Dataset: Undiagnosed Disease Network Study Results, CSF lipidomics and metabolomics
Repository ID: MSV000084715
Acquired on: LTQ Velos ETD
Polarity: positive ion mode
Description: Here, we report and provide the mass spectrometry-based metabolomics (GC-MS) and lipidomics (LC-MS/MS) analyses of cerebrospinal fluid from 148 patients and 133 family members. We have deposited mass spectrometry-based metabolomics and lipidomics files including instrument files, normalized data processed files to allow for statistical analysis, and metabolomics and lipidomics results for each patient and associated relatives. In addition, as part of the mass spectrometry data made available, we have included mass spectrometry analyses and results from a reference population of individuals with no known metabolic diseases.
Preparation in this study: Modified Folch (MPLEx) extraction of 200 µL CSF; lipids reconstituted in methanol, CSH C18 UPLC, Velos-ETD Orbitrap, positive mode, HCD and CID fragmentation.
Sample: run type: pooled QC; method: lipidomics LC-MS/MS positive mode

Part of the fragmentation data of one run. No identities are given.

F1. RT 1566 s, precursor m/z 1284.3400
m/z & INTENSITY % \\
357.093 & 100 \\
431.103 & 76 \\
432.210 & 57 \\
433.111 & 56 \\
505.167 & 51 \\
358.151 & 49 \\
356.160 & 42 \\
343.126 & 42 \\
359.061 & 37 \\
434.169 & 36 \\

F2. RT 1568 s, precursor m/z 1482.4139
m/z & INTENSITY % \\
1253.007 & 100 \\
1451.190 & 96 \\
1440.297 & 85 \\
1334.163 & 74 \\
1465.226 & 73 \\
879.541 & 59 \\
1123.112 & 58 \\
1448.861 & 47 \\
1426.379 & 46 \\
1095.512 & 45 \\

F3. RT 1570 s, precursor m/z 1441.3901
m/z & INTENSITY % \\
237.080 & 100 \\
238.081 & 18 \\
223.064 & 14 \\
281.049 & 10 \\
149.044 & 10 \\
221.085 & 9 \\
341.017 & 8 \\
207.069 & 6 \\
225.045 & 6 \\
207.030 & 5 \\

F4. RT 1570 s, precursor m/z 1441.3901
m/z & INTENSITY % \\
1409.467 & 100 \\
429.140 & 50 \\
503.151 & 41 \\
355.080 & 40 \\
341.117 & 28 \\
356.122 & 28 \\
431.170 & 20 \\
371.134 & 20 \\
311.131 & 19 \\
681.211 & 18 \\

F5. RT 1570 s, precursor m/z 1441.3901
m/z & INTENSITY % \\
237.080 & 100 \\
223.065 & 15 \\
238.081 & 14 \\
281.053 & 12 \\
207.069 & 10 \\
149.045 & 9 \\
341.019 & 8 \\
221.085 & 7 \\
355.074 & 6 \\
225.042 & 6 \\

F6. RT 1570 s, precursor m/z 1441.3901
m/z & INTENSITY % \\
1408.325 & 100 \\
429.124 & 80 \\
355.144 & 70 \\
341.118 & 37 \\
445.215 & 37 \\
533.133 & 31 \\
503.138 & 30 \\
1052.335 & 30 \\
430.123 & 25 \\
755.410 & 22 \\

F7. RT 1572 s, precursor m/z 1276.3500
m/z & INTENSITY % \\
429.059 & 100 \\
355.040 & 98 \\
503.051 & 67 \\
280.976 & 38 \\
341.009 & 34 \\
324.985 & 13 \\
1259.458 & 8 \\
415.073 & 8 \\
1258.854 & 7 \\
266.969 & 7 \\

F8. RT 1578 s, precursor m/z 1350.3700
m/z & INTENSITY % \\
429.087 & 100 \\
355.076 & 82 \\
503.083 & 46 \\
341.039 & 31 \\
281.066 & 20 \\
324.991 & 12 \\
577.101 & 8 \\
415.042 & 7 \\
369.133 & 6 \\
1333.354 & 6 \\

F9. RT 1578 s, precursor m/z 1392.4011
m/z & INTENSITY % \\
502.185 & 100 \\
1372.959 & 97 \\
645.492 & 76 \\
1358.761 & 46 \\
429.255 & 43 \\
1336.147 & 28 \\
1308.182 & 23 \\
1330.431 & 22 \\
1376.364 & 13 \\

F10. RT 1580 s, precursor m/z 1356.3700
m/z & INTENSITY % \\
1356.365 & 100 \\
431.053 & 11 \\
357.077 & 10 \\
355.064 & 9 \\
430.133 & 9 \\
429.074 & 8 \\
356.069 & 7 \\
432.026 & 5 \\
433.143 & 5 \\
505.130 & 5 \\

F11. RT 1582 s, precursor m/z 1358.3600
m/z & INTENSITY % \\
357.056 & 100 \\
432.119 & 96 \\
356.075 & 73 \\
431.135 & 63 \\
355.055 & 62 \\
433.038 & 51 \\
429.105 & 48 \\
434.166 & 47 \\
359.135 & 47 \\
1341.316 & 44 \\

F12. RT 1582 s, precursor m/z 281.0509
m/z & INTENSITY % \\
281.052 & 100 \\
265.020 & 10 \\
267.000 & 1 \\
266.021 & 1 \\

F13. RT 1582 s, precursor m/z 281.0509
m/z & INTENSITY % \\
263.153 & 100 \\
207.125 & 92 \\
245.187 & 50 \\
268.243 & 33 \\
222.142 & 30 \\
205.116 & 29 \\
211.119 & 26 \\
181.218 & 25 \\
206.163 & 25 \\
264.112 & 24 \\

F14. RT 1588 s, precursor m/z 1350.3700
m/z & INTENSITY % \\
429.116 & 100 \\
355.090 & 79 \\
503.106 & 41 \\
341.050 & 32 \\
281.082 & 20 \\
325.024 & 12 \\
415.025 & 8 \\
1333.385 & 6 \\
369.199 & 5 \\
327.072 & 5 \\

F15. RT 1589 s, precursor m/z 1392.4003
m/z & INTENSITY % \\
1326.275 & 100 \\
1297.385 & 99 \\
1302.080 & 48 \\
1375.111 & 43 \\

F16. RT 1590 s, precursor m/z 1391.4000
m/z & INTENSITY % \\
1220.947 & 100 \\
1112.151 & 37 \\
756.516 & 34 \\
1373.302 & 25 \\
1280.917 & 24 \\
1314.094 & 18 \\

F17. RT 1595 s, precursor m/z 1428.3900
m/z & INTENSITY % \\
429.071 & 100 \\
355.089 & 85 \\
430.091 & 68 \\
431.042 & 64 \\
356.057 & 56 \\
357.129 & 49 \\
341.027 & 48 \\
505.111 & 47 \\
504.114 & 42 \\
503.065 & 41 \\

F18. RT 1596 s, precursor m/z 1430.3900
m/z & INTENSITY % \\
989.006 & 100 \\
293.976 & 92 \\
357.763 & 88 \\
655.757 & 88 \\
1032.958 & 86 \\
364.357 & 84 \\
630.360 & 84 \\
300.984 & 83 \\
579.346 & 81 \\
434.432 & 77 \\

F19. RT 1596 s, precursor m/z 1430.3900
m/z & INTENSITY % \\
431.099 & 100 \\
357.036 & 69 \\
429.110 & 67 \\
355.169 & 64 \\
505.112 & 58 \\
430.137 & 58 \\
356.134 & 41 \\
432.118 & 41 \\
358.075 & 40 \\
506.119 & 37 \\

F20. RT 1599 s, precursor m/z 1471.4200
m/z & INTENSITY % \\
1421.742 & 100 \\
1451.883 & 37 \\
1422.512 & 36 \\
925.625 & 35 \\
1107.299 & 30 \\
1271.850 & 29 \\
618.215 & 28 \\
1456.279 & 20 \\
1396.968 & 18 \\
1453.926 & 16 \\

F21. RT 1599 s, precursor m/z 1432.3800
m/z & INTENSITY % \\
431.113 & 100 \\
357.144 & 79 \\
356.069 & 64 \\
433.055 & 57 \\
342.982 & 50 \\
429.156 & 48 \\
506.216 & 48 \\
430.118 & 47 \\
341.967 & 44 \\
432.166 & 44 \\

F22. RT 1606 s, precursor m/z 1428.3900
m/z & INTENSITY % \\
355.117 & 100 \\
429.070 & 97 \\
430.997 & 92 \\
430.032 & 73 \\
505.069 & 58 \\
357.088 & 57 \\
356.003 & 53 \\
504.096 & 50 \\
341.053 & 41 \\
503.107 & 41 \\

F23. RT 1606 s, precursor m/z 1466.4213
m/z & INTENSITY % \\
832.750 & 100 \\
1417.278 & 55 \\
1447.022 & 51 \\
1450.042 & 51 \\
1430.460 & 31 \\
1133.433 & 28 \\
1422.429 & 18 \\
1441.259 & 13 \\

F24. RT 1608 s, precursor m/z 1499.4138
m/z & INTENSITY % \\
281.052 & 100 \\
221.085 & 90 \\
225.043 & 84 \\
149.045 & 67 \\
341.018 & 60 \\
299.062 & 59 \\
355.071 & 51 \\
359.030 & 48 \\
285.010 & 45 \\
267.000 & 34 \\

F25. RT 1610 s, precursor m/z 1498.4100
m/z & INTENSITY % \\
429.072 & 100 \\
355.040 & 72 \\
503.086 & 49 \\
341.015 & 26 \\
324.954 & 13 \\
415.070 & 10 \\
577.123 & 8 \\
369.063 & 6 \\
326.979 & 6 \\
359.076 & 4 \\

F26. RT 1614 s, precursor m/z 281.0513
m/z & INTENSITY % \\
281.052 & 100 \\
265.021 & 11 \\
186.446 & 2 \\
147.728 & 2 \\
146.340 & 2 \\
136.221 & 2 \\
128.174 & 2 \\
131.428 & 2 \\
233.665 & 2 \\
252.889 & 2 \\

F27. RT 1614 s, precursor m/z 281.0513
m/z & INTENSITY % \\
263.232 & 100 \\
207.179 & 65 \\
205.200 & 60 \\
264.282 & 39 \\
221.242 & 21 \\
217.180 & 21 \\
254.276 & 18 \\
245.143 & 11 \\
236.175 & 11 \\
156.178 & 11 \\

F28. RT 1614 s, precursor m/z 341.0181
m/z & INTENSITY % \\
325.027 & 100 \\
326.055 & 72 \\
323.243 & 43 \\
327.065 & 19 \\
281.212 & 10 \\
305.127 & 10 \\
209.125 & 9 \\
200.044 & 6 \\
263.209 & 5 \\
267.256 & 5 \\

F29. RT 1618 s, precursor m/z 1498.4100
m/z & INTENSITY % \\
429.010 & 100 \\
355.006 & 70 \\
503.060 & 43 \\
341.010 & 26 \\
415.097 & 10 \\
326.958 & 10 \\
325.030 & 9 \\
577.101 & 7 \\
502.367 & 5 \\
358.967 & 4 \\

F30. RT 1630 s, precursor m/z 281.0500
m/z & INTENSITY % \\
281.052 & 100 \\
149.022 & 3 \\
94.131 & 3 \\
113.905 & 3 \\
279.108 & 2 \\
186.909 & 2 \\
93.979 & 2 \\

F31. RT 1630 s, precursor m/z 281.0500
m/z & INTENSITY % \\
263.165 & 100 \\
207.164 & 62 \\
206.216 & 29 \\
245.251 & 22 \\
223.057 & 19 \\
221.219 & 18 \\
151.146 & 16 \\
253.143 & 12 \\
150.143 & 9 \\
225.219 & 9 \\

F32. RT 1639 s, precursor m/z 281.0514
m/z & INTENSITY % \\
281.052 & 100 \\
178.997 & 5 \\
97.097 & 4 \\
152.867 & 4 \\
169.087 & 4 \\
273.739 & 3 \\
273.753 & 3 \\

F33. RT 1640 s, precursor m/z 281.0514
m/z & INTENSITY % \\
263.292 & 100 \\
207.105 & 86 \\
181.207 & 37 \\
206.167 & 33 \\
245.270 & 25 \\
264.264 & 16 \\
153.139 & 12 \\
217.210 & 11 \\
164.193 & 10 \\
237.229 & 10 \\

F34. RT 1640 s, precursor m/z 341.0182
m/z & INTENSITY % \\
323.234 & 100 \\
267.334 & 51 \\
281.109 & 51 \\
326.090 & 38 \\
285.150 & 37 \\
299.004 & 34 \\
123.053 & 33 \\
97.059 & 31 \\
113.032 & 29 \\
137.031 & 27 \\

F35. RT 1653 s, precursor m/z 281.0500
m/z & INTENSITY % \\
281.052 & 100 \\
265.023 & 6 \\
221.202 & 4 \\
149.025 & 3 \\
115.152 & 3 \\
103.138 & 3 \\
264.198 & 2 \\

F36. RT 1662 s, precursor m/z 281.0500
m/z & INTENSITY % \\
281.052 & 100 \\
221.204 & 6 \\
176.006 & 4 \\
257.977 & 4 \\
133.847 & 4 \\
97.856 & 3 \\

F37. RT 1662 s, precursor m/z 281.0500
m/z & INTENSITY % \\
263.247 & 100 \\
207.010 & 49 \\
221.098 & 43 \\
181.199 & 40 \\
245.293 & 32 \\
151.072 & 25 \\
223.205 & 18 \\
206.178 & 17 \\
128.070 & 15 \\
211.248 & 15 \\

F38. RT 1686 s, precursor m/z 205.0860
m/z & INTENSITY % \\
205.087 & 100 \\
107.085 & 21 \\

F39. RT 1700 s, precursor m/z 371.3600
m/z & INTENSITY % \\
244.220 & 100 \\
258.223 & 58 \\
259.240 & 55 \\
260.238 & 52 \\
288.261 & 49 \\
245.227 & 45 \\
162.136 & 44 \\
274.264 & 43 \\
204.173 & 42 \\
234.230 & 40 \\

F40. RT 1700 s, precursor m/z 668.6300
m/z & INTENSITY % \\
370.295 & 100 \\
371.253 & 61 \\
369.288 & 38 \\
659.697 & 29 \\
311.286 & 21 \\
650.607 & 14 \\
651.619 & 14 \\
660.486 & 6 \\
608.423 & 3 \\
364.064 & 3 \\

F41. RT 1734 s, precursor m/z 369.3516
m/z & INTENSITY % \\
243.190 & 100 \\
161.147 & 77 \\
233.227 & 74 \\
369.347 & 70 \\
135.126 & 64 \\
257.219 & 62 \\
287.252 & 62 \\
259.214 & 61 \\
189.165 & 58 \\
203.167 & 57 \\

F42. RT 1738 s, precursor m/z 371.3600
m/z & INTENSITY % \\
244.230 & 100 \\
258.245 & 59 \\
260.260 & 54 \\
259.268 & 50 \\
288.315 & 49 \\
245.213 & 48 \\
234.256 & 45 \\
216.204 & 45 \\
243.205 & 44 \\
274.300 & 44 \\

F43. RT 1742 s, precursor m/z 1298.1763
m/z & INTENSITY % \\
1298.188 & 100 \\
1279.129 & 7 \\
1280.272 & 1 \\
673.730 & 1 \\
1238.381 & 1 \\
1282.144 & 1 \\
1263.112 & 1 \\
1043.844 & 1 \\
1249.101 & 1 \\
1266.908 & 1 \\

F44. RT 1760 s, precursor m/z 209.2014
m/z & INTENSITY % \\
191.088 & 100 \\
148.985 & 86 \\
182.193 & 79 \\
139.120 & 53 \\
167.054 & 45 \\
152.106 & 31 \\
192.141 & 27 \\
100.076 & 20 \\
124.037 & 17 \\
153.156 & 14 \\

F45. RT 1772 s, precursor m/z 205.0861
m/z & INTENSITY % \\
205.086 & 100 \\
171.069 & 18 \\

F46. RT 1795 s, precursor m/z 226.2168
m/z & INTENSITY % \\
166.090 & 100 \\
100.124 & 96 \\
167.137 & 79 \\
141.088 & 54 \\
168.162 & 53 \\
208.141 & 30 \\
150.196 & 16 \\
184.201 & 11 \\
209.197 & 11 \\
185.005 & 7 \\

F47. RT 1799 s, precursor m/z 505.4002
m/z & INTENSITY % \\
496.996 & 100 \\
488.309 & 23 \\
487.399 & 22 \\
447.276 & 17 \\
281.202 & 11 \\
445.090 & 10 \\
469.112 & 9 \\
421.081 & 8 \\
252.961 & 8 \\
283.130 & 7 \\

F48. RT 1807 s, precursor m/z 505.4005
m/z & INTENSITY % \\
497.017 & 100 \\
487.429 & 20 \\
488.326 & 17 \\
447.178 & 15 \\
281.155 & 11 \\
417.022 & 10 \\
283.075 & 8 \\
445.281 & 5 \\
446.176 & 4 \\
419.872 & 4 \\

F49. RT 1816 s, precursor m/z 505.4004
m/z & INTENSITY % \\
496.832 & 100 \\
497.520 & 66 \\
487.483 & 43 \\
445.105 & 42 \\
488.388 & 35 \\
447.273 & 33 \\
283.163 & 19 \\
281.106 & 16 \\
446.071 & 15 \\
389.190 & 15 \\

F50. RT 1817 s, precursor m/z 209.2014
m/z & INTENSITY % \\
149.039 & 100 \\
190.948 & 89 \\
167.104 & 55 \\
139.055 & 39 \\
152.098 & 30 \\
192.193 & 22 \\
153.186 & 11 \\
124.163 & 9 \\

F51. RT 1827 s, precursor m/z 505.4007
m/z & INTENSITY % \\
496.937 & 100 \\
487.336 & 29 \\
447.216 & 21 \\
488.249 & 21 \\
417.151 & 19 \\
445.053 & 17 \\
283.022 & 11 \\
446.170 & 8 \\
387.234 & 7 \\
469.272 & 7 \\

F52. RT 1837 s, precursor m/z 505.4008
m/z & INTENSITY % \\
496.916 & 100 \\
487.448 & 33 \\
283.094 & 23 \\
447.283 & 23 \\
417.129 & 20 \\
445.266 & 18 \\
497.536 & 18 \\
488.368 & 17 \\
281.100 & 15 \\
282.124 & 10 \\

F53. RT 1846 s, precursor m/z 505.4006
m/z & INTENSITY % \\
496.985 & 100 \\
505.407 & 82 \\
488.228 & 32 \\
487.267 & 27 \\
447.160 & 22 \\
445.235 & 20 \\
417.142 & 12 \\
446.130 & 10 \\
283.042 & 8 \\
469.054 & 7 \\

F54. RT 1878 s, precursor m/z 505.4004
m/z & INTENSITY % \\
497.067 & 100 \\
487.399 & 34 \\
447.147 & 17 \\
445.382 & 17 \\
488.404 & 13 \\
283.117 & 7 \\
448.012 & 7 \\
282.022 & 7 \\
420.356 & 6 \\
253.103 & 6 \\

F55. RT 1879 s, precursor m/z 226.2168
m/z & INTENSITY % \\
166.098 & 100 \\
167.194 & 82 \\
141.137 & 67 \\
168.201 & 41 \\
208.249 & 32 \\
150.095 & 12 \\
180.180 & 6 \\
155.185 & 4 \\
69.041 & 3 \\

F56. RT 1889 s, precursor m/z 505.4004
m/z & INTENSITY % \\
496.968 & 100 \\
488.175 & 31 \\
487.324 & 25 \\
445.182 & 24 \\
283.091 & 20 \\
447.388 & 12 \\
489.025 & 12 \\
417.145 & 11 \\
281.054 & 9 \\
420.786 & 9 \\

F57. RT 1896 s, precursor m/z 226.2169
m/z & INTENSITY % \\
166.091 & 100 \\
100.131 & 83 \\
167.175 & 54 \\
141.173 & 51 \\
168.196 & 35 \\
123.087 & 13 \\
140.084 & 13 \\
209.210 & 13 \\
72.064 & 11 \\
169.211 & 9 \\

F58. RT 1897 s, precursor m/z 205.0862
m/z & INTENSITY % \\
205.086 & 100 \\
102.953 & 11 \\

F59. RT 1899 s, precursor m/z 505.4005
m/z & INTENSITY % \\
497.037 & 100 \\
487.366 & 38 \\
445.162 & 30 \\
447.179 & 28 \\
488.340 & 20 \\
496.276 & 14 \\
446.049 & 11 \\
419.925 & 11 \\
417.195 & 9 \\
420.944 & 9 \\

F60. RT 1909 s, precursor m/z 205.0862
m/z & INTENSITY % \\
205.087 & 100 \\
149.134 & 30 \\
184.071 & 27 \\

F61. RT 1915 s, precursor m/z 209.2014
m/z & INTENSITY % \\
191.046 & 100 \\
149.092 & 97 \\
167.073 & 50 \\
139.105 & 47 \\
152.170 & 34 \\
192.120 & 24 \\
153.192 & 17 \\
124.161 & 15 \\

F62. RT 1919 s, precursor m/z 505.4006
m/z & INTENSITY % \\
496.846 & 100 \\
497.482 & 44 \\
487.466 & 42 \\
447.411 & 28 \\
445.168 & 23 \\
488.511 & 16 \\
446.696 & 13 \\
387.117 & 12 \\
420.280 & 9 \\
282.066 & 8 \\

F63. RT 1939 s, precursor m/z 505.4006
m/z & INTENSITY % \\
496.883 & 100 \\
497.523 & 53 \\
487.284 & 27 \\
488.387 & 26 \\
447.127 & 25 \\
445.203 & 24 \\
281.158 & 14 \\
420.046 & 13 \\
320.087 & 9 \\
421.084 & 8 \\

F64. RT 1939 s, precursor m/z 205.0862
m/z & INTENSITY % \\
205.086 & 100 \\
139.141 & 16 \\

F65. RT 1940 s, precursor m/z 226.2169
m/z & INTENSITY % \\
166.084 & 100 \\
100.107 & 89 \\
167.211 & 63 \\
141.100 & 59 \\
208.197 & 31 \\
168.166 & 30 \\
72.033 & 16 \\
140.175 & 13 \\
209.205 & 13 \\
123.100 & 12 \\

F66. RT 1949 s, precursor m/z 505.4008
m/z & INTENSITY % \\
497.016 & 100 \\
488.221 & 23 \\
487.323 & 21 \\
445.065 & 17 \\
447.169 & 15 \\
461.168 & 15 \\
446.065 & 8 \\
281.993 & 8 \\
417.212 & 8 \\
384.392 & 7 \\

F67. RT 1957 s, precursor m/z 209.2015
m/z & INTENSITY % \\
149.038 & 100 \\
191.084 & 97 \\
167.046 & 65 \\
139.093 & 64 \\
192.215 & 32 \\
100.115 & 18 \\
124.141 & 14 \\
166.180 & 6 \\
169.020 & 3 \\

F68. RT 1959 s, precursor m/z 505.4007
m/z & INTENSITY % \\
496.821 & 100 \\
497.506 & 43 \\
487.368 & 35 \\
488.351 & 33 \\
447.049 & 23 \\
445.185 & 19 \\
420.271 & 14 \\
417.325 & 10 \\
447.973 & 8 \\
446.003 & 8 \\

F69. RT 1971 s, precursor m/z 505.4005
m/z & INTENSITY % \\
496.911 & 100 \\
497.606 & 22 \\
487.356 & 21 \\
488.307 & 18 \\
447.083 & 16 \\
445.235 & 13 \\
421.091 & 10 \\
417.100 & 10 \\
387.030 & 9 \\
446.229 & 8 \\

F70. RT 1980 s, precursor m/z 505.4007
m/z & INTENSITY % \\
496.888 & 100 \\
497.497 & 44 \\
487.438 & 24 \\
445.156 & 18 \\
447.442 & 18 \\
488.407 & 16 \\
421.058 & 12 \\
446.332 & 10 \\
387.177 & 8 \\
392.836 & 7 \\

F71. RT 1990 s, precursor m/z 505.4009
m/z & INTENSITY % \\
505.403 & 100 \\
496.860 & 86 \\
487.328 & 30 \\
497.481 & 26 \\
445.155 & 25 \\
488.342 & 21 \\
447.073 & 17 \\
446.063 & 10 \\
421.069 & 10 \\
387.113 & 9 \\

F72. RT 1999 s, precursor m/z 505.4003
m/z & INTENSITY % \\
496.816 & 100 \\
505.402 & 81 \\
497.469 & 49 \\
487.359 & 34 \\
445.236 & 32 \\
488.505 & 32 \\
447.132 & 28 \\
252.946 & 13 \\
421.031 & 12 \\
283.195 & 10 \\

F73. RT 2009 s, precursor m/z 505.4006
m/z & INTENSITY % \\
496.832 & 100 \\
505.408 & 81 \\
487.354 & 32 \\
444.963 & 22 \\
497.507 & 21 \\
488.335 & 21 \\
447.212 & 15 \\
445.997 & 9 \\
417.162 & 9 \\
431.043 & 9 \\

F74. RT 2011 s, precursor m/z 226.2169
m/z & INTENSITY % \\
166.106 & 100 \\
100.086 & 77 \\
86.119 & 75 \\
167.148 & 42 \\
141.086 & 40 \\
168.147 & 27 \\
208.235 & 25 \\
209.244 & 16 \\
150.186 & 10 \\
169.133 & 7 \\

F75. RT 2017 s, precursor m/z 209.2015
m/z & INTENSITY % \\
191.017 & 100 \\
149.001 & 77 \\
167.090 & 64 \\
139.127 & 55 \\
100.132 & 25 \\
192.203 & 19 \\
153.118 & 17 \\
206.208 & 5 \\
121.037 & 5 \\
110.107 & 4 \\

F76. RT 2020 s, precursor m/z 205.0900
m/z & INTENSITY % \\
205.087 & 100 \\
147.005 & 19 \\
140.036 & 16 \\
200.180 & 16 \\
146.973 & 14 \\

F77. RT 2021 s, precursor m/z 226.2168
m/z & INTENSITY % \\
166.112 & 100 \\
100.114 & 97 \\
167.210 & 64 \\
141.116 & 59 \\
168.191 & 39 \\
208.158 & 36 \\
150.171 & 17 \\
72.006 & 11 \\
209.188 & 9 \\
169.152 & 8 \\

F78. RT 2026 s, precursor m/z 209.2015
m/z & INTENSITY % \\
191.078 & 100 \\
149.042 & 91 \\
182.199 & 90 \\
139.145 & 61 \\
167.026 & 56 \\
152.189 & 34 \\
124.157 & 11 \\
110.139 & 5 \\
189.792 & 5 \\
163.185 & 5 \\

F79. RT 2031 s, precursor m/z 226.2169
m/z & INTENSITY % \\
166.092 & 100 \\
100.106 & 94 \\
167.192 & 60 \\
141.111 & 50 \\
168.201 & 32 \\
208.160 & 29 \\
150.139 & 17 \\
140.155 & 16 \\
184.196 & 9 \\
169.148 & 9 \\

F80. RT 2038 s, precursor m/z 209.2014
m/z & INTENSITY % \\
149.086 & 100 \\
190.998 & 87 \\
182.187 & 80 \\
139.163 & 45 \\
167.135 & 40 \\
152.140 & 34 \\
192.141 & 19 \\
124.089 & 18 \\
153.127 & 17 \\
181.188 & 6 \\
